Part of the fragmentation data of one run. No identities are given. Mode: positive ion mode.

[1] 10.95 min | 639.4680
    117.092 (65)
    175.135 (42)
    186.125 (46)
    233.178 (38)
    351.228 (46)
    380.249 (61)
    389.254 (89)
    409.268 (82)
    409.770 (46)
    438.291 (80)
    438.794 (34)
    447.296 (100)
    467.313 (65)
    467.815 (44)
    496.333 (62)
    505.336 (59)
    563.375 (43)
    621.423 (48)

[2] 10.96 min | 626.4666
    87.045 (4)
    99.081 (4)
    115.075 (3)
    117.092 (11)
    175.135 (8)
    478.995 (3)
    540.008 (3)
    541.015 (11)
    542.013 (3)
    559.022 (5)
    622.032 (3)
    623.034 (100)
    624.037 (28)

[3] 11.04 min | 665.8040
    115.075 (51)
    117.093 (73)
    157.106 (56)
    174.074 (63)
    175.132 (44)
    261.138 (78)
    290.155 (63)
    389.255 (68)
    409.270 (73)
    438.290 (83)
    438.795 (53)
    445.276 (66)
    447.296 (61)
    467.310 (57)
    503.320 (48)
    505.337 (67)
    563.382 (61)
    621.420 (100)

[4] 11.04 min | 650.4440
    337.107 (13)
    338.108 (2)
    447.295 (3)
    505.340 (2)
    621.424 (3)
    648.113 (90)
    648.447 (100)
    648.782 (57)

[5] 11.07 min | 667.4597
    115.076 (5)
    117.091 (8)
    175.134 (4)
    203.094 (4)
    331.213 (4)
    351.226 (3)
    380.247 (4)
    380.746 (3)
    389.254 (5)
    438.289 (8)
    445.283 (3)
    447.295 (10)
    467.312 (5)
    505.339 (7)
    506.337 (4)
    563.380 (7)
    621.420 (6)
    667.460 (100)

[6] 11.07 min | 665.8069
    115.076 (37)
    117.090 (55)
    175.134 (52)
    351.225 (34)
    371.249 (33)
    380.246 (53)
    389.254 (74)
    409.270 (40)
    409.773 (42)
    438.294 (63)
    447.296 (65)
    467.308 (52)
    496.333 (38)
    496.833 (49)
    505.336 (100)
    554.379 (34)
    563.380 (35)
    621.417 (65)

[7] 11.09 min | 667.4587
    117.092 (6)
    175.132 (3)
    313.200 (3)
    351.224 (4)
    380.246 (3)
    389.252 (5)
    409.267 (3)
    438.289 (5)
    447.295 (8)
    467.310 (4)
    467.811 (3)
    496.333 (5)
    496.833 (3)
    503.323 (3)
    505.340 (5)
    563.381 (6)
    621.424 (5)
    667.459 (100)

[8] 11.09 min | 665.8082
    115.077 (27)
    117.092 (68)
    157.105 (29)
    175.134 (48)
    331.208 (26)
    380.250 (46)
    380.750 (29)
    389.252 (68)
    409.271 (61)
    438.289 (72)
    438.795 (31)
    447.295 (100)
    467.310 (57)
    496.332 (55)
    505.337 (73)
    525.354 (40)
    563.376 (60)
    621.416 (68)

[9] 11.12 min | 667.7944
    115.076 (3)
    117.092 (5)
    157.106 (3)
    331.212 (3)
    380.249 (3)
    389.254 (7)
    409.271 (6)
    409.769 (3)
    438.291 (7)
    438.795 (3)
    447.296 (7)
    467.312 (6)
    496.332 (4)
    505.336 (7)
    525.354 (4)
    563.378 (5)
    621.425 (6)
    667.794 (100)

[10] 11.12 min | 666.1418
    117.091 (70)
    175.134 (59)
    186.124 (42)
    351.226 (35)
    380.250 (53)
    389.252 (76)
    409.268 (70)
    438.291 (80)
    438.792 (36)
    447.297 (100)
    467.314 (79)
    467.814 (49)
    496.330 (54)
    496.837 (35)
    505.337 (73)
    506.342 (35)
    563.377 (72)
    621.420 (67)

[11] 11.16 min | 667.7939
    117.091 (4)
    157.106 (3)
    175.135 (3)
    313.202 (2)
    380.249 (4)
    389.254 (6)
    409.269 (6)
    409.771 (3)
    438.289 (5)
    438.795 (2)
    447.295 (7)
    467.312 (5)
    496.332 (3)
    496.834 (2)
    505.336 (6)
    563.379 (4)
    621.422 (5)
    667.794 (100)

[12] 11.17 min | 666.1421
    117.092 (61)
    175.134 (56)
    186.126 (47)
    313.200 (34)
    331.211 (31)
    371.243 (32)
    380.248 (56)
    389.252 (77)
    409.271 (70)
    409.769 (38)
    438.291 (92)
    447.296 (100)
    467.312 (80)
    496.333 (53)
    505.337 (91)
    525.353 (42)
    563.381 (78)
    621.420 (86)

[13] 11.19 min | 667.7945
    117.092 (4)
    175.135 (3)
    313.202 (3)
    351.227 (3)
    380.249 (4)
    389.253 (6)
    409.270 (5)
    438.291 (7)
    447.296 (7)
    467.311 (5)
    467.815 (2)
    496.331 (3)
    496.836 (2)
    505.338 (6)
    525.351 (3)
    563.379 (6)
    621.420 (5)
    667.794 (100)

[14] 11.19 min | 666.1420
    117.092 (84)
    175.134 (63)
    186.126 (38)
    233.177 (36)
    313.200 (48)
    351.228 (40)
    380.250 (67)
    389.255 (100)
    409.270 (79)
    438.293 (89)
    447.294 (98)
    467.312 (71)
    467.812 (40)
    496.334 (57)
    505.337 (97)
    525.355 (47)
    563.379 (88)
    621.421 (96)

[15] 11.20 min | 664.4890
    117.092 (71)
    157.106 (36)
    175.134 (50)
    331.211 (42)
    351.227 (34)
    380.249 (54)
    389.254 (82)
    409.268 (62)
    409.773 (34)
    438.291 (79)
    447.296 (100)
    467.311 (64)
    467.814 (35)
    496.334 (52)
    505.337 (74)
    525.353 (36)
    563.380 (58)
    621.422 (77)

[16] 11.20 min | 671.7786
    174.073 (6)
    203.096 (5)
    209.035 (3)
    232.116 (4)
    247.048 (4)
    249.064 (6)
    307.105 (4)
    447.296 (3)
    505.335 (4)
    563.379 (5)
    597.314 (4)
    621.421 (5)
    655.361 (3)
    667.795 (14)
    668.129 (100)
    668.463 (78)
    668.795 (45)
    669.131 (13)

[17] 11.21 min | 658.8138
    117.092 (84)
    175.135 (61)
    186.124 (33)
    233.178 (36)
    313.198 (32)
    380.249 (61)
    389.253 (76)
    409.270 (77)
    409.770 (54)
    438.291 (73)
    447.295 (100)
    467.312 (65)
    496.333 (61)
    505.338 (73)
    525.357 (47)
    554.373 (33)
    563.377 (44)
    621.416 (43)

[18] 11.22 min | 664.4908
    117.092 (74)
    175.134 (49)
    313.202 (35)
    351.227 (38)
    380.248 (54)
    389.254 (78)
    409.270 (78)
    409.773 (36)
    438.292 (74)
    438.792 (39)
    447.295 (100)
    467.312 (76)
    496.332 (53)
    505.337 (78)
    525.353 (34)
    563.379 (83)
    621.420 (66)
    622.423 (33)

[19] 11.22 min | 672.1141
    117.092 (8)
    174.073 (13)
    203.094 (10)
    209.034 (10)
    232.115 (15)
    247.049 (11)
    249.063 (10)
    261.136 (9)
    307.108 (8)
    447.293 (12)
    505.334 (11)
    563.383 (12)
    621.425 (13)
    668.129 (22)
    668.464 (100)
    668.797 (63)
    669.130 (30)
    669.470 (9)

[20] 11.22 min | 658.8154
    117.092 (69)
    157.123 (35)
    175.135 (59)
    351.227 (42)
    380.249 (100)
    389.255 (83)
    409.271 (77)
    409.771 (43)
    438.291 (96)
    438.793 (41)
    447.295 (96)
    467.311 (93)
    467.816 (35)
    496.332 (66)
    505.337 (72)
    554.372 (37)
    563.380 (48)
    621.421 (56)

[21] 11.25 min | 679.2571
    117.092 (3)
    175.136 (4)
    233.176 (2)
    337.105 (45)
    338.109 (5)
    365.139 (100)
    366.143 (22)
    380.253 (3)
    389.257 (2)
    409.267 (4)
    438.788 (2)
    447.293 (3)
    505.337 (4)
    563.376 (3)
    621.423 (4)
    676.792 (5)
    677.130 (5)
    677.459 (4)

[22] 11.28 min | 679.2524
    115.077 (4)
    157.121 (4)
    174.073 (3)
    313.200 (3)
    337.106 (43)
    338.112 (8)
    365.138 (100)
    366.142 (23)
    367.145 (4)
    387.240 (3)
    389.250 (3)
    438.786 (4)
    447.297 (4)
    496.334 (3)
    505.338 (5)
    676.783 (8)
    677.124 (11)
    677.462 (7)

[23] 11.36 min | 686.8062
    117.092 (4)
    157.105 (3)
    157.121 (4)
    186.126 (4)
    371.243 (3)
    380.248 (4)
    389.253 (4)
    409.277 (4)
    438.292 (7)
    445.276 (4)
    447.296 (8)
    467.311 (9)
    496.332 (6)
    505.338 (6)
    563.378 (5)
    621.416 (6)
    679.462 (7)
    686.806 (100)

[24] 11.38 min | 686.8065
    117.092 (6)
    175.136 (5)
    380.249 (5)
    389.255 (6)
    409.271 (7)
    438.292 (9)
    447.293 (6)
    467.311 (5)
    467.811 (4)
    496.834 (3)
    503.322 (4)
    505.337 (6)
    554.374 (4)
    563.379 (7)
    621.421 (7)
    679.465 (7)
    680.466 (3)
    686.806 (100)

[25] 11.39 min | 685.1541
    117.092 (83)
    157.104 (37)
    233.178 (41)
    380.247 (83)
    389.254 (74)
    409.271 (68)
    409.774 (39)
    438.291 (100)
    447.294 (86)
    467.311 (85)
    496.334 (44)
    505.338 (65)
    525.354 (43)
    554.377 (40)
    563.384 (51)
    621.425 (55)
    679.464 (84)
    680.466 (43)

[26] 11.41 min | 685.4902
    117.092 (81)
    175.135 (49)
    313.200 (50)
    380.250 (58)
    389.250 (60)
    409.270 (68)
    409.769 (50)
    438.291 (100)
    447.297 (90)
    467.311 (87)
    496.335 (67)
    496.835 (40)
    505.338 (91)
    525.350 (50)
    563.380 (69)
    621.421 (83)
    679.464 (86)
    680.469 (43)

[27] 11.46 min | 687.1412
    117.092 (4)
    175.135 (3)
    186.126 (3)
    380.249 (4)
    389.254 (6)
    409.270 (6)
    409.772 (3)
    438.290 (6)
    447.295 (8)
    467.313 (6)
    467.815 (3)
    496.334 (5)
    505.338 (5)
    554.378 (3)
    563.379 (5)
    621.420 (6)
    679.462 (6)
    687.141 (100)

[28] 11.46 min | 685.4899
    117.092 (71)
    175.134 (52)
    186.125 (43)
    313.200 (50)
    380.247 (73)
    389.254 (92)
    409.270 (91)
    409.771 (49)
    438.291 (92)
    438.792 (54)
    447.294 (100)
    467.310 (84)
    496.334 (60)
    496.834 (46)
    505.339 (86)
    563.379 (82)
    621.420 (88)
    679.462 (87)

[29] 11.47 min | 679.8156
    117.092 (25)
    175.133 (13)
    233.177 (13)
    337.106 (43)
    365.138 (100)
    366.142 (22)
    380.249 (15)
    389.255 (23)
    409.269 (21)
    438.291 (31)
    447.294 (35)
    467.312 (20)
    496.334 (23)
    496.834 (12)
    505.336 (21)
    525.358 (16)
    563.379 (23)
    621.422 (14)

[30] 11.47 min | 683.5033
    117.092 (70)
    175.135 (60)
    313.201 (45)
    380.248 (65)
    389.252 (88)
    409.270 (98)
    409.771 (56)
    438.290 (100)
    438.791 (43)
    447.295 (91)
    467.310 (89)
    467.812 (57)
    496.331 (78)
    505.337 (88)
    525.354 (61)
    563.379 (72)
    621.422 (71)
    679.464 (92)

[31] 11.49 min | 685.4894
    117.091 (59)
    175.134 (41)
    186.126 (42)
    351.228 (36)
    380.249 (57)
    389.252 (84)
    409.268 (73)
    438.291 (77)
    447.294 (100)
    467.313 (76)
    467.814 (38)
    496.332 (59)
    505.337 (80)
    525.353 (49)
    563.378 (72)
    621.421 (87)
    679.463 (98)
    680.466 (40)

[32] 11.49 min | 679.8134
    117.092 (30)
    175.135 (21)
    313.201 (14)
    337.107 (52)
    351.230 (13)
    365.138 (100)
    366.141 (27)
    380.250 (22)
    389.253 (31)
    409.271 (31)
    438.291 (32)
    447.296 (41)
    467.310 (35)
    496.332 (23)
    505.337 (31)
    525.353 (18)
    563.378 (17)
    621.423 (19)

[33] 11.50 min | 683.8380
    117.092 (72)
    175.135 (46)
    380.248 (50)
    389.253 (70)
    409.269 (84)
    409.770 (41)
    438.291 (77)
    438.794 (36)
    447.295 (100)
    467.313 (85)
    467.814 (36)
    496.335 (67)
    505.336 (87)
    525.355 (44)
    563.379 (82)
    621.420 (79)
    679.463 (84)
    680.465 (39)

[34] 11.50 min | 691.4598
    174.073 (12)
    203.094 (9)
    232.114 (10)
    247.049 (6)
    249.063 (8)
    261.134 (7)
    365.149 (8)
    447.297 (6)
    505.337 (7)
    563.380 (8)
    597.318 (7)
    621.413 (7)
    679.459 (9)
    687.477 (21)
    687.811 (100)
    688.145 (92)
    688.480 (26)
    688.813 (7)

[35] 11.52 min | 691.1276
    174.074 (2)
    203.093 (3)
    209.033 (3)
    232.115 (2)
    249.063 (3)
    261.138 (2)
    307.104 (3)
    365.152 (3)
    505.339 (3)
    563.377 (4)
    621.418 (4)
    679.463 (4)
    687.142 (13)
    687.475 (100)
    687.810 (76)
    688.145 (39)
    688.476 (14)
    688.816 (3)

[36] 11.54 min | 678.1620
    117.091 (24)
    175.134 (17)
    186.126 (14)
    337.107 (48)
    365.138 (100)
    366.142 (23)
    380.249 (24)
    389.254 (27)
    409.268 (30)
    438.291 (39)
    447.293 (30)
    467.313 (26)
    467.812 (17)
    496.332 (20)
    505.335 (25)
    525.353 (14)
    563.378 (16)
    621.421 (15)

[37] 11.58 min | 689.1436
    447.292 (2)
    679.461 (2)
    686.806 (89)
    687.141 (100)
    687.475 (62)

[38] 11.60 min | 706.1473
    174.073 (4)
    232.112 (3)
    261.139 (6)
    313.199 (5)
    365.137 (100)
    366.141 (15)
    380.250 (3)
    408.266 (3)
    409.269 (4)
    438.298 (6)
    438.793 (3)
    445.271 (3)
    466.303 (3)
    496.337 (5)
    525.358 (5)
    563.380 (4)
    686.802 (4)
    706.153 (61)

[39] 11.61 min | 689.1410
    621.422 (2)
    686.807 (86)
    687.141 (100)
    687.475 (60)

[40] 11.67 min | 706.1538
    117.090 (6)
    365.138 (47)
    366.142 (11)
    371.241 (4)
    380.251 (6)
    389.259 (7)
    409.268 (7)
    438.289 (6)
    438.789 (7)
    447.294 (5)
    467.311 (7)
    467.816 (5)
    505.337 (6)
    506.342 (5)
    525.350 (6)
    621.415 (6)
    679.466 (6)
    706.153 (100)

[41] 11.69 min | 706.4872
    117.092 (6)
    175.132 (4)
    186.126 (4)
    365.138 (44)
    366.142 (8)
    380.247 (5)
    389.253 (6)
    409.267 (6)
    438.294 (8)
    438.790 (5)
    447.297 (7)
    467.311 (9)
    496.331 (5)
    505.340 (6)
    563.379 (7)
    621.413 (4)
    679.468 (5)
    706.487 (100)

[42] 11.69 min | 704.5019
    117.092 (20)
    175.135 (16)
    365.137 (100)
    366.140 (13)
    380.248 (15)
    380.749 (13)
    389.251 (13)
    409.270 (13)
    438.292 (24)
    447.296 (19)
    467.309 (20)
    495.325 (13)
    496.333 (16)
    505.337 (20)
    525.354 (19)
    563.375 (15)
    621.415 (17)
    679.468 (21)

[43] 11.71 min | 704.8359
    117.091 (22)
    175.134 (22)
    365.139 (100)
    366.141 (17)
    371.241 (14)
    380.249 (17)
    389.257 (27)
    409.269 (29)
    409.771 (15)
    438.289 (26)
    447.293 (27)
    467.311 (29)
    467.811 (18)
    496.333 (24)
    505.332 (21)
    563.378 (15)
    621.420 (23)
    679.465 (30)

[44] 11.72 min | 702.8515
    117.092 (42)
    175.134 (48)
    365.138 (98)
    380.249 (65)
    389.252 (70)
    409.271 (81)
    409.770 (49)
    438.289 (61)
    438.793 (41)
    447.294 (77)
    467.312 (100)
    467.812 (51)
    496.334 (59)
    505.337 (75)
    525.354 (51)
    563.378 (47)
    621.418 (62)
    679.465 (74)

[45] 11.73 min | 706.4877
    117.091 (4)
    175.133 (3)
    313.200 (3)
    365.138 (16)
    366.141 (3)
    380.249 (4)
    389.253 (4)
    409.269 (4)
    438.292 (5)
    447.295 (5)
    467.311 (6)
    496.331 (4)
    505.335 (5)
    525.354 (3)
    563.379 (5)
    621.423 (3)
    679.461 (4)
    706.489 (100)

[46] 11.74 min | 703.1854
    117.092 (56)
    175.134 (57)
    313.197 (36)
    365.138 (100)
    380.246 (37)
    389.250 (58)
    409.268 (59)
    438.290 (60)
    447.296 (63)
    467.308 (67)
    467.810 (35)
    496.334 (51)
    496.834 (35)
    505.335 (58)
    525.355 (48)
    563.378 (59)
    621.421 (63)
    679.465 (60)

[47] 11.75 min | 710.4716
    174.076 (2)
    365.138 (33)
    366.142 (10)
    367.145 (3)
    679.465 (3)
    706.494 (12)
    706.822 (100)
    707.157 (61)
    707.493 (34)
    707.827 (9)
    708.156 (3)

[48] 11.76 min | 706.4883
    117.091 (4)
    186.126 (3)
    365.138 (12)
    380.247 (3)
    389.251 (6)
    409.271 (5)
    438.290 (6)
    447.296 (6)
    467.310 (5)
    496.333 (5)
    496.831 (3)
    505.337 (5)
    525.356 (3)
    554.374 (4)
    563.373 (4)
    621.419 (4)
    679.463 (6)
    706.488 (100)

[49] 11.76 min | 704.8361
    117.091 (30)
    175.134 (25)
    186.126 (28)
    351.229 (31)
    365.138 (100)
    380.249 (37)
    389.253 (30)
    409.268 (41)
    438.291 (59)
    438.792 (29)
    447.294 (44)
    467.314 (46)
    496.332 (40)
    505.335 (53)
    525.353 (24)
    563.376 (39)
    621.421 (48)
    679.460 (51)

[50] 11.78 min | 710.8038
    174.074 (4)
    204.092 (3)
    233.114 (3)
    249.065 (4)
    261.137 (3)
    365.139 (32)
    366.140 (18)
    367.144 (3)
    423.193 (6)
    447.297 (5)
    539.277 (3)
    621.420 (7)
    706.483 (6)
    706.822 (21)
    707.156 (100)
    707.492 (54)
    707.825 (23)
    708.163 (6)

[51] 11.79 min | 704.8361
    117.091 (41)
    175.134 (38)
    351.227 (38)
    365.139 (100)
    380.248 (49)
    389.251 (60)
    409.268 (68)
    438.290 (91)
    438.792 (45)
    447.295 (97)
    467.311 (66)
    467.816 (46)
    496.331 (76)
    505.338 (75)
    525.352 (54)
    563.379 (58)
    621.420 (68)
    679.462 (57)

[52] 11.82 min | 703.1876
    117.091 (59)
    175.134 (48)
    186.125 (47)
    365.136 (58)
    380.248 (54)
    389.254 (70)
    409.270 (88)
    409.770 (47)
    438.290 (85)
    438.794 (45)
    447.295 (95)
    467.312 (100)
    496.334 (77)
    505.337 (66)
    525.355 (62)
    563.378 (67)
    621.420 (66)
    679.463 (78)

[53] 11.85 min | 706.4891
    175.134 (2)
    365.138 (5)
    380.249 (3)
    389.253 (4)
    409.270 (4)
    438.291 (6)
    438.790 (2)
    447.295 (4)
    467.308 (4)
    467.814 (2)
    496.331 (3)
    505.335 (4)
    525.353 (4)
    554.375 (2)
    563.379 (3)
    621.421 (4)
    679.462 (4)
    706.488 (100)

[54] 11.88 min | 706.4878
    117.092 (3)
    175.134 (2)
    365.137 (4)
    380.248 (3)
    389.253 (3)
    409.268 (5)
    438.290 (6)
    447.294 (5)
    467.309 (5)
    467.814 (2)
    496.333 (4)
    505.335 (3)
    525.355 (3)
    554.377 (2)
    563.377 (4)
    621.418 (3)
    679.462 (4)
    706.488 (100)

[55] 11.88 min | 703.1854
    117.092 (56)
    175.134 (48)
    186.125 (33)
    365.139 (35)
    380.248 (61)
    389.253 (72)
    409.268 (73)
    438.289 (86)
    438.792 (38)
    447.295 (75)
    467.311 (100)
    467.813 (51)
    496.333 (71)
    505.337 (77)
    525.354 (57)
    563.377 (58)
    621.421 (60)
    679.463 (63)

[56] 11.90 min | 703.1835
    117.092 (48)
    186.126 (42)
    365.139 (53)
    380.248 (63)
    389.252 (70)
    409.269 (76)
    438.290 (100)
    438.791 (41)
    447.295 (88)
    467.312 (64)
    467.812 (43)
    496.333 (77)
    496.832 (39)
    505.335 (59)
    525.352 (58)
    563.378 (52)
    621.419 (57)
    679.463 (69)

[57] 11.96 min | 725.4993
    157.123 (5)
    232.117 (7)
    313.199 (5)
    389.254 (7)
    408.268 (4)
    409.267 (6)
    437.279 (5)
    438.285 (6)
    445.280 (4)
    447.295 (5)
    467.312 (6)
    496.335 (5)
    505.337 (5)
    619.404 (4)
    621.415 (6)
    679.460 (5)
    706.148 (6)
    725.499 (100)

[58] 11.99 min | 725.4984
    115.074 (5)
    380.249 (4)
    387.239 (4)
    389.254 (7)
    409.269 (6)
    438.291 (7)
    447.298 (6)
    466.308 (6)
    467.317 (4)
    496.834 (8)
    525.343 (7)
    554.379 (7)
    563.370 (5)
    621.421 (4)
    679.462 (8)
    706.154 (5)
    706.488 (9)
    725.499 (100)

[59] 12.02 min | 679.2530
    337.106 (47)
    338.108 (8)
    365.137 (100)
    366.142 (19)

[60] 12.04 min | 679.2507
    337.107 (45)
    338.109 (8)
    365.068 (3)
    365.136 (100)
    366.141 (19)

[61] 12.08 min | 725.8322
    117.090 (3)
    175.133 (3)
    186.124 (2)
    389.251 (2)
    409.268 (2)
    429.282 (2)
    438.288 (6)
    447.291 (4)
    467.308 (4)
    467.808 (3)
    496.332 (5)
    496.835 (2)
    505.336 (3)
    525.354 (3)
    563.374 (2)
    621.421 (2)
    679.460 (2)
    725.832 (100)

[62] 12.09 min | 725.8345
    117.091 (3)
    157.104 (2)
    175.133 (2)
    380.246 (3)
    389.254 (3)
    409.268 (4)
    438.287 (4)
    438.791 (3)
    447.295 (4)
    467.312 (4)
    467.818 (2)
    496.334 (3)
    505.336 (2)
    525.353 (2)
    554.378 (3)
    621.417 (4)
    679.455 (3)
    725.835 (100)

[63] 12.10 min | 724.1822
    117.092 (56)
    157.106 (51)
    175.133 (43)
    351.227 (44)
    389.255 (74)
    409.268 (56)
    438.285 (100)
    438.792 (49)
    447.293 (62)
    467.311 (84)
    467.816 (54)
    496.330 (72)
    505.331 (54)
    525.350 (53)
    554.371 (44)
    563.377 (59)
    621.416 (56)
    679.453 (57)

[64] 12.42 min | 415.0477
    105.033 (36)
    106.039 (4)
    149.060 (100)
    150.064 (8)
    150.984 (11)
    168.997 (5)
    177.001 (5)
    194.974 (3)
    195.012 (7)
    212.984 (13)
    220.990 (5)
    230.994 (4)
    239.000 (19)
    257.012 (4)
    265.016 (6)
    283.027 (29)

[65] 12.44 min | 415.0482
    105.034 (38)
    106.039 (3)
    149.060 (100)
    150.064 (9)
    150.984 (9)
    168.994 (6)
    177.000 (4)
    194.977 (2)
    195.011 (7)
    212.986 (12)
    213.020 (3)
    220.990 (4)
    230.997 (4)
    239.001 (19)
    240.008 (2)
    265.016 (5)
    283.028 (27)
    284.030 (6)

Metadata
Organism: Homo sapiens
Mass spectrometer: maXis
Preparation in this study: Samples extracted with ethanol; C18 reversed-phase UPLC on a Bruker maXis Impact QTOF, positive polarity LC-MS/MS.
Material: oral cavity swab
Method: C18 RP-UPLC maXis Impact positive mode
Clinical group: healthy late preterm infant
Accession: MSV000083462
